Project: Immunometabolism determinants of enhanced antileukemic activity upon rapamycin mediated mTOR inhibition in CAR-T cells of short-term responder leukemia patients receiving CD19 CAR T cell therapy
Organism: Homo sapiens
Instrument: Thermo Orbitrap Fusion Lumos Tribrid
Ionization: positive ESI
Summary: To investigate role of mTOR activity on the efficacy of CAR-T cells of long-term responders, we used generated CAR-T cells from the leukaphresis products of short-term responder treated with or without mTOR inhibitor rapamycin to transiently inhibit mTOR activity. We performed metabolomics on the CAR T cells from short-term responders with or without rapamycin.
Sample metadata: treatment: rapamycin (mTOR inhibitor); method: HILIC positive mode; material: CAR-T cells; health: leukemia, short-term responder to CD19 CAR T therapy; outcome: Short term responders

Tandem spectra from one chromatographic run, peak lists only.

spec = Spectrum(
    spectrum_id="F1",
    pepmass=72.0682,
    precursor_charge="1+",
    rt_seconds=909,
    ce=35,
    peakList=[(57.057, 0.549), (56.049, 0.145), (55.054, 0.804), (44.049, 0.164), (43.042, 0.362), (43.018, 0.038), (42.034, 1.000)]
)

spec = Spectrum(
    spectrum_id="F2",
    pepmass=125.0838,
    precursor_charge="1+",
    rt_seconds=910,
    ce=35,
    peakList=[(43.037, 0.441), (42.034, 1.000)]
)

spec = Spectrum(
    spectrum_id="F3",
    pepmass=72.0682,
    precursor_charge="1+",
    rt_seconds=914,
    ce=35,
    peakList=[(57.057, 0.611), (56.049, 0.162), (55.054, 1.000), (53.038, 0.055), (50.725, 0.030), (44.049, 0.221), (43.042, 0.252), (43.018, 0.034), (42.034, 0.876)]
)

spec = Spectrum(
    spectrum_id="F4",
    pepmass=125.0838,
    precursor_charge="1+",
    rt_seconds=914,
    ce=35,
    peakList=[(125.085, 0.040), (79.960, 0.035), (43.037, 0.395), (43.031, 0.069), (42.034, 1.000)]
)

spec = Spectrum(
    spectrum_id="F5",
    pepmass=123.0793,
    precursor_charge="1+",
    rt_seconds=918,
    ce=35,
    peakList=[(123.079, 0.072), (82.052, 0.323), (42.034, 1.000), (41.026, 0.165)]
)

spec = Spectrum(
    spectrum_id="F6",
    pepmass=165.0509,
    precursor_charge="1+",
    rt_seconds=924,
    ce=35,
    peakList=[(142.533, 0.598), (131.081, 0.633), (122.755, 0.687), (107.565, 0.618), (100.042, 0.621), (98.648, 0.567), (97.772, 0.536), (74.819, 0.556), (64.757, 0.650), (56.035, 0.559), (55.615, 0.534), (54.824, 0.562), (50.725, 1.000), (49.455, 0.499), (44.652, 0.609), (41.419, 0.625)]
)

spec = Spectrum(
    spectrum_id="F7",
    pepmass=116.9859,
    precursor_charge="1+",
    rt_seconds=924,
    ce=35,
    peakList=[(112.734, 0.437), (107.601, 0.380), (70.423, 0.388), (69.543, 0.355), (65.041, 0.372), (63.390, 0.343), (50.873, 0.328), (50.725, 1.000), (49.386, 0.339), (47.817, 0.349), (46.414, 0.398), (44.098, 0.366), (42.591, 0.355)]
)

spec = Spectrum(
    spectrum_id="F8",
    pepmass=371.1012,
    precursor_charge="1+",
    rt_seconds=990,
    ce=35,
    peakList=[(330.229, 1.000), (207.255, 0.789), (194.992, 0.789), (85.984, 0.848), (77.899, 0.768), (72.942, 0.864), (71.915, 0.724), (55.953, 0.884)]
)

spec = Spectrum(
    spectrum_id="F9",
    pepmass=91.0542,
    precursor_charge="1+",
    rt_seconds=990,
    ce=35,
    peakList=[(87.328, 0.441), (79.453, 0.444), (77.636, 0.393), (65.627, 0.429), (51.281, 0.393), (50.992, 0.505), (50.725, 1.000), (48.168, 0.426), (43.320, 0.408), (40.481, 0.448)]
)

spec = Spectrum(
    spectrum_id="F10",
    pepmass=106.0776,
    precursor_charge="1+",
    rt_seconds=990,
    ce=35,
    peakList=[(86.419, 0.404), (70.517, 0.511), (56.897, 0.496), (50.725, 1.000), (49.107, 0.422), (46.140, 0.436), (44.816, 0.452), (42.726, 0.369), (41.141, 0.378)]
)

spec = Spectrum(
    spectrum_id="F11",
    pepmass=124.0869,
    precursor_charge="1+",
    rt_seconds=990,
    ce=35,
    peakList=[(120.109, 0.838), (116.156, 1.000), (71.937, 0.972), (64.076, 0.966), (53.005, 0.811)]
)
